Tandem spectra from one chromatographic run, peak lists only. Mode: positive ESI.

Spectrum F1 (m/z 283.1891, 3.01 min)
223.1683   100
283.1884   60
123.1163   37
179.1788   36
265.1784   32
133.0854   30
109.1007   27
177.1630   24
247.1680   23
165.1631   21
167.1061   20
219.1735   17
137.1318   16
167.0696   16
153.0903   15
121.1006   15
181.1215   14
139.0749   14

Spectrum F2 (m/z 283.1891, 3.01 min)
265.2140   100
247.1489   27
177.1222   16
237.1819   16
223.1992   15
133.0887   12
219.1758   10
239.1893   9
89.1035   7
203.1595   7
195.1249   7
221.1873   7
181.1313   5
165.1805   4
191.2017   4
167.0806   3
209.1530   3
185.1855   3

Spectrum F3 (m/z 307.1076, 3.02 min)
252.0489   100
251.0456   33
290.1748   2

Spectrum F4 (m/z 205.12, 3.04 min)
177.1047   100
187.1211   96
149.0055   68
163.1864   48
188.1229   21
159.1529   18
135.1689   13
161.1520   13
147.1867   9
145.1372   6
121.0949   6
109.1273   6
123.1062   6
133.1517   5
137.1390   3
131.0823   2
175.1771   2
118.1009   1

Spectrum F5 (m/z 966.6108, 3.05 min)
363.1699   100
364.1733   62
307.1075   35
379.1640   28
419.2329   25
420.2358   20
380.1677   16
308.1108   13
435.2286   12
251.0458   12
436.2281   9
361.1539   8
417.2151   6
362.1573   6
418.2215   4
323.1021   4
473.2629   4
115.0748   3

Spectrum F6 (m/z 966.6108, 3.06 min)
492.2653   100
491.3057   87
476.2596   44
910.3992   40
475.3228   39
419.1931   25
417.2719   25
435.1940   24
363.1605   22
436.1947   21
948.6691   19
949.6995   16
364.2046   15
418.1799   15
474.3651   15
931.5408   15
380.1858   13
379.1707   13

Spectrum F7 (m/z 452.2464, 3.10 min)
435.3352   100
443.6953   37
434.2816   35
407.3422   16
452.2448   11
113.0882   10
99.0052   10
396.2320   8
417.1883   6
123.0820   6
97.1159   6
157.1114   6
111.0426   5
283.0355   5
395.1862   4
388.3012   4
322.1688   3
416.2405   3

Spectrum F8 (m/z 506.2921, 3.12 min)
489.2886   100
488.5851   93
497.8075   59
471.2434   45
157.0658   25
123.0780   25
376.2119   21
461.2802   18
431.2028   15
450.2759   13
455.3278   12
111.0517   12
171.1186   11
141.1084   11
439.2849   11
443.2032   11
487.6638   10
113.0639   10

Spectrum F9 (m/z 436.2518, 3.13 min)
419.2319   100
418.2475   88
380.1797   59
99.0329   51
427.4431   48
401.2162   42
113.0617   42
157.0432   39
122.9998   28
97.0512   27
115.0517   20
391.3114   18
385.3573   18
390.2493   16
141.0241   15
306.1415   14
428.3634   14
379.2677   14

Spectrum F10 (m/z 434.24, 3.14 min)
417.2678   100
416.3855   37
426.2583   28
425.4729   27
399.2075   21
412.7813   11
113.0357   11
97.1267   9
157.0367   9
304.1823   9
115.1409   7
383.2475   7
140.9956   6
123.1113   6
127.1415   5
109.1136   5
139.0647   5
168.9720   5

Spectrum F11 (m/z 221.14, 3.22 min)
203.1337   100
175.1380   24
193.1069   15
161.1265   15
163.0873   13
179.1029   13
133.0818   11
125.0602   8
165.0963   7
177.2190   7
123.1173   6
113.0556   6
121.0558   5
147.1125   5
159.1403   5
111.0156   5
204.0280   4
151.1087   4

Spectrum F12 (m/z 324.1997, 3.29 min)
306.1877   100
289.1121   43
307.1737   21
292.3094   16
288.2177   16
296.3559   8
278.3251   7
279.2330   7
316.3327   5
208.2512   5
268.2288   5
168.1585   4
250.1544   4
266.2406   4
212.2402   3
152.1213   3
177.1890   3
226.1336   3

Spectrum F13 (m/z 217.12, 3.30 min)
98.0866   100
156.1049   59
138.0957   58
187.1639   49
113.0775   38
199.0882   36
155.1290   35
83.1185   33
172.1051   31
189.1190   27
175.1265   12
200.2216   11
111.1326   10
185.0996   8
161.1443   8
123.1571   7
153.1951   7
170.1612   6

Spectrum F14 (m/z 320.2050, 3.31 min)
303.1477   100
285.1012   49
302.2809   47
185.0878   28
113.0684   22
245.0601   16
227.0542   16
127.1311   12
123.0576   11
139.0836   10
235.2266   9
195.1005   7
167.0922   7
267.1538   7
97.0708   7
99.0766   6
125.0675   5
192.2147   4

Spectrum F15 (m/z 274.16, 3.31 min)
239.1266   100
211.1318   42
193.1213   42
221.1161   38
257.1370   36
113.0589   27
274.1626   19
111.0797   17
169.1211   12
183.1371   8
111.0433   7
101.0590   6
159.0798   5
203.1059   4
109.0641   4
175.1115   3
257.0557   3
147.1156   3

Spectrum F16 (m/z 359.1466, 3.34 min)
251.1056   100
267.0771   50
341.1782   45
249.0895   40
91.0666   29
127.0360   29
145.0488   19
97.0487   12
219.0963   8
231.0418   8
105.0548   6
109.0244   5
201.0371   4
189.1228   3
123.1064   3
195.0951   3
129.0683   3
81.1097   2

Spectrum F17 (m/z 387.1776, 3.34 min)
105.0982   100
281.1229   45
263.0930   16
127.0329   15
265.1185   9
369.2201   8
187.1211   8
119.0485   7
233.1607   5
145.0262   4
97.0737   4
245.0950   4
370.2617   3
109.0988   2
203.0987   2
137.1352   2

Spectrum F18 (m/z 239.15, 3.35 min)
133.0852   100
221.1161   10
177.1113   10
151.0719   9
193.1214   9
123.0798   9
121.1005   9
195.1217   8
181.0849   8
151.0958   7
111.0434   6
113.0590   6
221.1505   6
151.1108   5
179.1422   5
179.1063   5
109.1006   5
203.1058   4

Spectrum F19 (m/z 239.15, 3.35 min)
133.0296   100
221.1604   45
177.1235   33
89.0770   28
151.1172   10
195.1400   9
193.1120   6
203.1342   6
181.0421   6
179.2229   4
123.0945   4
169.1962   3
139.0696   2
121.1486   2
222.1544   2
211.2241   2
207.0249   2
175.1254   2

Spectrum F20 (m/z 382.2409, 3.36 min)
364.2344   100
365.2305   34
346.2336   10
347.2722   9
123.0855   9
350.2843   7
336.3991   7
337.3095   6
97.0810   6
322.3310   5
326.9971   4
141.1867   4
212.2243   4
294.3152   4
268.2441   4
338.3776   4
198.2314   3
324.2385   3

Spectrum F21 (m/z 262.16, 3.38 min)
217.1172   100
98.0592   32
150.0624   29
149.0587   27
234.1581   22
244.1323   18
138.0917   15
97.0640   13
127.0740   12
113.0593   12
156.1001   11
244.1639   10
230.2410   9
138.1241   8
197.9039   8
101.9237   7
217.9483   7
96.9040   7

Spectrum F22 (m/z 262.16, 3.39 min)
217.0981   100
227.0553   34
245.0941   34
244.0919   17
127.0643   9
185.1056   6
113.0272   6
99.1285   4
234.2223   4
226.0232   4
209.1600   3
235.1072   3
171.0512   2
204.0831   2
95.0880   2
111.0983   2
149.1247   2
139.1115   2

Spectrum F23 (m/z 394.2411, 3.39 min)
377.2634   100
376.3112   23
318.1820   18
209.1053   4
308.2517   3
375.3824   3
359.2043   2
294.2901   2
292.1854   2
358.2412   2
123.1311   2
99.1134   2
362.2124   2
97.1122   1
348.3286   1
125.1448   1
349.3238   1
113.0868   1

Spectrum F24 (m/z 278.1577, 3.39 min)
260.1607   100
164.1075   51
204.1203   48
260.1264   42
260.1983   38
105.0810   37
127.9454   36
135.9446   34
210.2529   34
110.1316   33

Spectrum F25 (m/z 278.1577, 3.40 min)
260.1192   100
243.1184   38
261.1851   36
215.0661   22
115.1441   16
250.2634   14
204.2119   13
218.1574   12
125.1304   10
143.1642   8
169.1221   8
242.1478   7
236.1824   7
232.2281   6
129.0557   6
150.1205   4
234.1647   4
219.1863   4

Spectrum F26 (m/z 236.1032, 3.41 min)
219.0939   100
159.0818   91
218.1324   82
138.1159   17
97.1282   10
208.2035   9
217.2495   9
160.0978   9
236.1059   8
173.0483   7
190.1643   5
176.1832   5
194.2223   4
123.0816   4
114.0787   4
180.2003   3
201.1907   3
175.2137   3

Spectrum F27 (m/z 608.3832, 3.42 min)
133.0853   100
177.1113   24
131.0698   6
175.0956   4
99.0435   3
221.1373   3
97.0641   2
201.1592   2
187.1432   2
113.0589   2
123.0800   2
101.0591   1
117.0903   1
115.0746   1
111.0802   1

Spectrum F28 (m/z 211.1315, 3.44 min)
193.1194   100
147.1057   28
151.1744   11
175.0990   11
165.2016   9
169.1592   8
153.1483   6
194.2141   4
137.1637   3
123.0861   3
109.1401   3
183.0247   3
181.1550   3
179.1403   2
135.1006   2
97.0434   2
83.0292   2
127.1083   2

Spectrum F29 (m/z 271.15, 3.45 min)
253.1198   100
113.0602   44
254.1362   31
171.1008   29
225.1773   20
235.1819   18
156.1801   14
239.1313   13
101.0639   10
211.1374   10
131.1324   9
197.1255   9
137.0728   8
165.1839   8
97.0596   7
139.0839   6
213.1684   6
141.1121   6

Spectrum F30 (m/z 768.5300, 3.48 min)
751.5413   100
393.3535   10
750.5872   10
376.2134   5
392.4512   3
732.7892   2
733.5488   2
723.5614   2
292.2396   2
736.4929   2
377.3388   1
722.6224   1
293.1931   1
638.3488   1

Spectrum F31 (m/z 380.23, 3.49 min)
296.1593   100
268.1757   55
362.2327   44
157.9609   15
101.9998   13
303.1768   13
201.1983   13
193.0347   12
260.0838   12
160.0028   11

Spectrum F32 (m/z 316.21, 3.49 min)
216.1648   100
102.1117   61
299.1554   37
298.2188   21
123.1173   15
184.2086   13
176.1163   13
281.0528   11
260.2220   7
284.2249   3
253.1341   3
239.1928   3
159.1484   2
270.2727   2
115.1179   2
271.3384   2
263.2517   2
128.0889   2

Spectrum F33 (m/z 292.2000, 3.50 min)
275.1455   100
274.2523   57
209.1208   55
131.0600   47
210.0825   15
169.1625   15
257.1222   13
145.0340   8
218.1560   7
256.3160   5
234.2463   4
229.1920   4
208.1772   4
219.2356   4
143.0916   3
101.0849   3
115.1221   3
264.2516   3

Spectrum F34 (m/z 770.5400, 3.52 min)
753.5788   100
752.5085   37
735.7832   12
395.3696   12
734.6888   7
629.5109   6
738.6160   6
376.2342   5
393.4027   5
338.2671   5
710.6579   5
732.6443   4
377.3329   4
597.8661   4
694.1678   4
445.4562   4
570.4122   4
724.4813   4

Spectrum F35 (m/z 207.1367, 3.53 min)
207.1369   100
149.0954   18
151.0747   18
161.0954   11
135.0798   9
165.0903   8
163.1111   6
189.1267   5
123.0798   5
179.1059   4
121.0641   4
189.0902   4
123.0435   3
95.0484   3
107.0485   3
133.1006   2
133.0642   2
147.0800   2

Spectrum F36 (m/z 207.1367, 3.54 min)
189.1649   100
149.1318   35
161.1729   23
165.1536   17
179.1360   16
163.1738   15
147.1426   12
113.0911   10
133.1631   7
188.2172   6
85.0863   6
137.1206   5
135.1066   5
111.1414   4
171.1989   3
190.1401   3
125.1681   2
175.1588   2

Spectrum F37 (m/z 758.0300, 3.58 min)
339.9571   100
740.5732   83
741.5414   73
739.5119   43
646.4996   26
184.0115   25
723.5727   16
749.1334   16
726.4268   14
722.4746   13
382.2913   13
727.8592   10
383.3219   10
725.7535   10
749.9701   8
645.6252   7
365.1464   7
381.2757   7

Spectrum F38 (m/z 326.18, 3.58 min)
309.1623   100
221.1185   30
133.0524   17
308.2510   17
177.2117   4
89.1215   3
307.3461   2
280.3353   2
294.2918   2
281.2007   1
252.1152   1
265.2230   1
311.2798   1

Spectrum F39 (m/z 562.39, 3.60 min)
376.2599   100
187.1545   56
545.3604   11
544.4095   4
553.8784   4
154.1395   2
377.1703   2
527.3461   1

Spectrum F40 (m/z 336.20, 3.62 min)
318.2077   100
252.1473   25
319.1331   10
308.2710   8
123.0504   4
301.2571   3
234.2603   3
115.1374   2
201.1785   2
251.1009   1
292.2648   1
304.2289   1
222.2688   1
300.3289   1
278.1374   1
98.9509   1
169.1270   1
96.9613   1

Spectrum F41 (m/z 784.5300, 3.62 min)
133.0852   100
184.0722   52
177.1115   28
409.3078   8
218.2220   6
147.9009   6
98.0949   5
527.9116   5
498.2851   5
613.6208   5
760.7762   5
104.9116   5
426.8989   5
320.9160   5
96.0987   4

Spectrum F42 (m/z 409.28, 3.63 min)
392.3509   100
391.2910   57
293.2144   22
309.2151   13
409.2839   11
333.3527   8
292.2722   8
373.1860   7
351.1135   6
123.0669   5
174.2015   5
374.3286   5
349.3721   4
361.3025   4
377.3092   4
308.2366   4
363.3314   3
269.2610   3

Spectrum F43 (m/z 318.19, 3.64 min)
301.1353   100
300.2281   38
283.2211   23
113.1243   15
97.0908   8
157.0658   8
290.2783   8
99.0990   7
125.0565   6
127.1503   6
169.1428   6
101.0933   5
221.2275   5
217.1264   5
218.0744   5
171.1860   5
286.1670   5
227.1754   5

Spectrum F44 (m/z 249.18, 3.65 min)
231.1464   100
149.0670   39
175.1025   25
221.0896   21
203.1082   17
135.0423   15
189.1234   13
179.1033   12
127.0472   10
193.1034   10
109.0772   9
191.1115   5
163.1201   5
151.1815   4
123.0500   4
177.1236   4
207.1620   3
205.0802   3

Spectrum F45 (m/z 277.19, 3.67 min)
277.1907   100
221.1163   20
149.0592   3
165.0535   2
249.1445   2
149.0229   1
259.1311   1
259.1664   1
203.0693   1
193.1213   1
231.1375   1
219.1368   1
259.2045   1
205.0846   1
217.0847   1
221.1484   1
123.0796   1
217.1209   1

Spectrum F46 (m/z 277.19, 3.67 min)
259.1652   100
221.1327   94
149.0735   15
203.1330   13
249.1808   11
260.2067   10
219.1570   9
231.1567   9
217.2378   9
235.1998   9
205.0661   7
165.1173   6
123.1279   5
241.2071   5
207.2178   5
177.1246   4
189.1737   4
193.2213   4

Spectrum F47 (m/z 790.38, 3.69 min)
605.5802   100
773.4606   14
772.3547   13
723.5496   7
415.2764   6
755.5070   5
399.3178   5
398.2560   3
758.5231   3
727.3883   2
414.3379   2
677.5662   2
678.5225   2
184.1165   2
404.1413   1
387.1789   1
759.4993   1
729.5626   1

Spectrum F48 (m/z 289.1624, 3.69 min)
271.1987   100
272.1876   21
261.2851   16
243.2036   14
229.1573   12
227.2071   11
149.0843   11
231.1609   10
233.0587   9
167.0800   9
253.2093   8
247.2063   8
201.2177   7
257.0952   6
215.1835   5
213.1473   5
177.0965   5
217.2125   5

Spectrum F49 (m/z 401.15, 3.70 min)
119.0486   100
201.1115   91
129.0542   41
111.0435   35
183.1009   28
101.0591   9
255.1582   8
147.0646   5
91.0536   5
265.1064   4
311.1484   3
329.1591   2
105.0694   2
133.0854   1
273.1684   1
137.0594   1

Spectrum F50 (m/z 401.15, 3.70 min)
329.1456   100
383.1656   95
201.1001   92
265.1049   91
311.1127   21
382.4638   8
129.0300   8
392.7103   7
119.0255   7
384.1349   5
255.1306   4
183.1060   4
111.1277   3
273.1960   3
371.1822   2
293.1851   2
365.3504   2
341.2542   2

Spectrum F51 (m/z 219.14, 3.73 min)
201.1371   100
149.0667   31
191.1463   20
177.1353   18
135.0537   18
173.1613   14
175.1439   9
131.0819   6
159.1870   6
192.1459   6
202.1271   4
107.1120   3
147.1407   3
57.0201   3
105.0658   2
145.0597   2
119.1613   2
95.1144   2

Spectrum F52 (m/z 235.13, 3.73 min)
235.1316   100
217.1214   40
113.0590   37
217.0848   36
167.0695   22
189.1268   14
149.0591   10
179.0693   10
151.0746   9
135.0798   8
189.0900   8
175.1111   8
217.1580   7
177.1266   6
179.1054   5
161.0955   5
193.1221   4
123.0799   4

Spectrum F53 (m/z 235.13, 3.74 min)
217.1003   100
167.0616   23
113.0589   19
189.1794   8
179.0441   7
175.2218   6
177.1910   5
193.1557   4
207.1635   4
135.0748   4
161.1798   3
165.1472   3
149.0642   2
199.2324   2
151.1015   2
121.1308   2
191.2160   2
218.0576   2

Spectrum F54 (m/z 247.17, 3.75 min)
229.1870   100
191.1292   55
219.1566   27
201.1589   23
189.1371   19
149.0947   19
205.1427   13
187.1319   13
177.1339   11
135.0919   9
203.1822   9
173.1255   9
125.0897   7
175.1106   5
215.1206   5
230.2459   4
147.1085   3
217.1680   2

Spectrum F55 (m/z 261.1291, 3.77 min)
243.1553   100
215.1558   46
203.2207   23
233.2585   20
217.2302   16
149.0799   16
201.2374   13
219.2214   12
205.0998   11
244.2001   10
231.2063   6
226.1768   6
187.0753   6
121.1556   5
160.1128   5
191.0774   5
155.1288   5
163.0947   5

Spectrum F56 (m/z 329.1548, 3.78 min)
255.1431   100
197.0755   56
183.0612   26
137.0354   26
269.1946   19
195.1107   18
181.1656   13
252.9903   13
123.1061   11
139.1105   11
311.2068   8
251.1072   8
211.1748   6
237.1761   6
247.0123   5
239.0827   5
138.0977   4
165.1277   4

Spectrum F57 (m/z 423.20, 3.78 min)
363.3194   100
405.3097   52
341.1904   30
365.2132   29
251.1462   28
291.1851   22
349.3470   20
335.2629   20
293.1588   17
305.2755   15
237.1872   12
377.3065   12
307.1753   12
406.2628   12
193.1707   12
223.1582   11
265.2538   10
235.2006   10

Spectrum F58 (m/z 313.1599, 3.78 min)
181.0828   100
313.1604   74
183.0620   53
123.0410   22
255.1193   15
138.0645   13
195.0984   12
197.0776   8
137.0567   7
255.1557   6
239.1241   5
283.1133   4
197.1139   4
95.0458   3
253.1394   3
149.0172   3
239.1611   2
139.0724   2

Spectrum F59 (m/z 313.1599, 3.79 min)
181.0896   100
255.1438   53
195.1097   47
183.0874   34
295.1699   25
137.0342   24
239.1577   21
197.0973   21
253.2168   19
123.0364   17
225.1807   10
138.1465   6
231.1287   6
179.1556   5
237.1828   5
167.1691   5
139.1815   4
283.1291   4

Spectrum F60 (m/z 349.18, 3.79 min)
291.2065   100
331.2849   83
289.2698   47
249.1504   27
261.2441   26
235.2115   23
303.3648   16
275.2127   12
267.0954   10
193.1541   10
277.2272   9
179.1529   8
223.1444   8
305.1990   8
273.0163   8
247.2611   8
293.2786   7
292.3027   7

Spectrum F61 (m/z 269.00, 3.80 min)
104.9916   100
186.9946   29
181.0829   3

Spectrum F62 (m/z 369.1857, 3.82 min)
309.1924   100
295.1511   70
237.1160   49
287.1702   43
197.0946   27
177.0722   24
235.1420   20
351.2451   19
183.0419   18
123.0487   18
179.1137   14
137.0439   14
251.1226   14
105.0555   13
181.0894   13
193.1848   12
311.1934   12
223.0667   12

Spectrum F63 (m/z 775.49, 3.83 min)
399.2708   100
398.3224   63
400.2455   59

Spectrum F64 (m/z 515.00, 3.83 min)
186.9946   100
104.9916   39
268.9974   35

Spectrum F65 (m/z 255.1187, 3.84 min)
181.0791   100
123.0235   60
137.0470   46
237.1418   45
195.2364   24
187.0682   23
197.1900   15
173.0737   14
138.0319   13
223.1663   6
238.1660   5
209.2442   5
139.1545   4
140.1795   4
219.1455   4
183.0387   4
167.1817   4
227.2449   3

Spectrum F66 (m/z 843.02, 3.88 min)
268.9971   100
186.9948   13
351.0009   5
505.2343   5
104.9911   5
366.0040   4
797.4531   4
265.1183   4
639.5811   4
670.2089   4
825.6086   4
411.8103   4
105.8915   4
497.3141   4
238.0561   4
376.3046   4
575.3124   4
224.2152   4

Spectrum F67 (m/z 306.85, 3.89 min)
164.9197   100
306.8503   30
249.1811   1

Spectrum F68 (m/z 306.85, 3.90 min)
289.1727   100
247.1327   74
249.1782   67
193.1360   27
251.1691   21
233.2376   20
225.1116   15
219.1740   14
261.2250   14
288.3079   13
235.2022   12
207.0821   11
275.2286   10
191.0920   9
273.2340   8
179.2097   8
291.2891   7
223.1447   7

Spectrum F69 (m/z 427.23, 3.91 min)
306.8502   100
427.2288   85
164.9197   21
353.1922   14
235.1296   12
295.1501   12
195.0983   8
367.2397   8
181.0827   8
255.1191   7
183.0618   7
221.1137   5
123.0411   5
293.1710   5
279.1558   5
137.0566   4
177.0882   4
179.1038   4

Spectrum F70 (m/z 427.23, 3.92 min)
367.2347   100
295.1584   67
353.2064   66
235.1610   60
410.2468   45
306.9756   41
255.1462   38
195.1294   37
293.1254   27
345.1190   23
409.3007   21
181.1331   20
177.1249   19
193.1077   16
237.1494   15
183.1101   15
309.1738   14
137.0524   14

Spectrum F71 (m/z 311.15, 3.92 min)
181.0829   100
237.1089   89
123.0411   80
241.1400   67
251.1241   51
164.9199   45
195.0981   44
253.1397   42
193.0829   40
151.0718   31
165.0881   29
128.9529   28
251.1611   28
223.1293   27
221.1140   26
237.1453   26
253.1030   25
179.0670   24

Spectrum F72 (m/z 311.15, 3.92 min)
293.1297   100
251.1483   85
237.1307   66
241.1185   50
181.0639   45
253.1511   44
223.2392   38
195.1093   29
123.0454   27
179.0462   25
193.0762   22
211.1576   16
137.1113   16
279.1361   16
197.1364   15
177.1977   14
139.0455   14
183.1527   12

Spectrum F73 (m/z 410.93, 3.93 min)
164.9196   100
246.9222   59
279.1555   26
337.1967   16
221.1136   12
181.0825   11
293.1707   10
195.0984   9
351.2109   9
123.0406   8
235.1301   7
183.0622   7
193.0816   6
326.1620   6
355.1729   6
336.1449   6
295.1499   6
137.0563   5

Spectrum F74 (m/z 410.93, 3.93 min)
328.9777   100
279.1850   37
351.3483   36
337.2968   22
393.2617   19
353.2044   15
293.1871   14
392.3313   12
295.2562   10
323.3025   8
195.0903   8
333.2551   7
181.1123   7
235.1716   7
237.1807   6
251.3025   6
239.1864   6
328.0060   6

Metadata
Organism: Homo sapiens
Acquired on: LTQ Orbitrap Velos
Method: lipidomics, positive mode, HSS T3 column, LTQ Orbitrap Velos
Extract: MPLEx chloroform phase (lipids)
Treatment: icMERS-CoV infection
Time: 48 h
Material: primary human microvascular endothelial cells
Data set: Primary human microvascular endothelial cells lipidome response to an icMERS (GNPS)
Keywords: omics, lipidomics, MERS-CoV
